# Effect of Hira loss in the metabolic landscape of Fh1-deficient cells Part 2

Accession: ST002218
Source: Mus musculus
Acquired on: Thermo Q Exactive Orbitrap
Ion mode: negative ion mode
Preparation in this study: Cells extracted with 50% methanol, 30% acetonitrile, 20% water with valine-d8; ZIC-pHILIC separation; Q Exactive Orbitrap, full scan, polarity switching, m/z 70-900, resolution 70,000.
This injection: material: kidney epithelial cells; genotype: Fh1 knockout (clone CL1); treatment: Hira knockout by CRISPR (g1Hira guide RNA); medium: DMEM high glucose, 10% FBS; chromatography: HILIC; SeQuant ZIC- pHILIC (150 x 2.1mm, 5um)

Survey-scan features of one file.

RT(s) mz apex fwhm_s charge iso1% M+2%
923 85.030 4.0e5 10 - - -
923 118.051 3.1e5 63 - - -
924 98.025 7.8e5 52 - - -
924 115.040 4.6e5 15 - - -
929 138.020 8.0e5 15 - - -
929 260.892 9.4e4 15 - - -
930 101.024 4.2e5 13 - - -
930 78.959 2.6e5 5 - - -
932 112.937 1.0e6 8 - - -
933 131.083 3.6e5 5 - - -
934 78.959 3.2e5 10 - - -
934 196.976 2.3e5 9 - - -
934 557.175 1.0e5 11 2 57 -
937 74.991 1.7e5 320 - - -
938 93.001 2.1e5 232 - - -
938 543.171 1.3e5 11 - - -
938 235.079 1.3e5 18 - - -
939 131.083 1.0e6 8 1 5 -
939 94.981 8.5e5 15 - - -
939 117.019 6.4e5 9 - - -
939 195.086 5.5e5 15 1 7 -
939 315.046 1.6e5 18 - - -
939 369.059 1.4e5 14 - - -
939 467.176 1.3e5 13 - - -
939 413.023 1.2e5 19 - - -
939 178.060 1.1e5 15 - - -
939 565.154 9.2e4 13 - - -
940 293.064 5.1e5 15 - - -
940 101.024 3.9e5 23 - - -
940 369.198 2.6e5 10 1 13 -
940 347.216 2.2e5 10 - - -
940 445.193 2.0e5 10 - - -
940 391.041 2.0e5 18 - - -
940 156.078 1.1e5 13 - - -
942 271.082 5.6e5 15 1 7 -
942 174.102 1.4e5 13 - - -
942 384.193 1.2e5 15 - - -
943 85.030 4.2e5 13 - - -
944 102.064 4.1e5 32 - - -
946 78.959 2.5e5 5 - - -
947 89.025 1.1e6 27 - - -
949 115.040 4.3e5 23 - - -
952 94.981 7.8e5 11 - - -
952 85.030 4.2e5 9 - - -
952 187.120 9.2e4 11 - - -
956 138.020 7.6e5 22 - - -
956 96.009 3.5e5 159 - - -
957 87.045 1.2e6 6 - - -
957 85.030 3.9e5 13 - - -
960 98.025 7.3e5 101 - - -
960 87.009 4.2e5 19 - - -
961 136.950 1.2e5 122 - - -
961 136.962 1.1e5 141 - - -
962 101.024 3.5e5 10 - - -
966 87.045 1.2e6 32 - - -
966 138.020 8.2e5 28 - - -
966 90.971 2.3e5 160 - - -
966 156.949 1.0e5 111 - - -
967 94.981 8.0e5 8 - - -
967 115.040 4.3e5 33 - - -
967 118.051 2.6e5 115 - - -
972 101.024 3.8e5 5 - - -
974 196.895 7.4e5 5 - - -
974 134.895 1.7e5 5 - - -
976 94.981 8.0e5 15 - - -
977 286.013 1.2e5 110 - - -
980 220.900 1.2e5 110 - - -
981 143.916 3.9e5 5 - - -
983 102.056 2.5e5 6 - - -
984 94.993 4.1e5 94 - - -
984 78.919 1.6e5 120 - - -
988 238.911 1.3e5 112 - - -
990 90.971 2.4e5 27 - - -
990 176.942 1.4e5 110 - - -
991 102.056 2.7e5 15 - - -
998 87.045 1.2e6 9 - - -
998 87.009 4.4e5 94 - - -
999 115.040 4.1e5 13 1 8 -
999 101.024 3.8e5 12 - - -
999 103.015 1.5e5 307 - - -
1000 91.040 2.6e5 6 - - -
1000 152.927 1.0e5 125 - - -
1002 94.993 4.5e5 17 - - -
1003 117.019 6.6e5 13 - - -
1007 87.045 1.1e6 6 - - -
1008 115.040 4.0e5 6 - - -
1008 91.040 2.9e5 13 - - -
1008 102.056 2.6e5 9 - - -
1009 117.019 6.6e5 24 - - -
1009 90.971 2.6e5 65 - - -
1009 142.917 1.3e5 106 - - -
1011 94.981 8.1e5 13 - - -
1015 138.020 7.5e5 26 - - -
1017 101.024 3.7e5 27 - - -
1017 134.061 2.1e5 50 - - -
1017 78.959 1.7e5 6 - - -
1018 115.040 3.8e5 10 - - -
1020 94.993 4.9e5 18 - - -
1022 94.981 8.3e5 13 - - -
1022 134.047 2.1e5 75 - - -
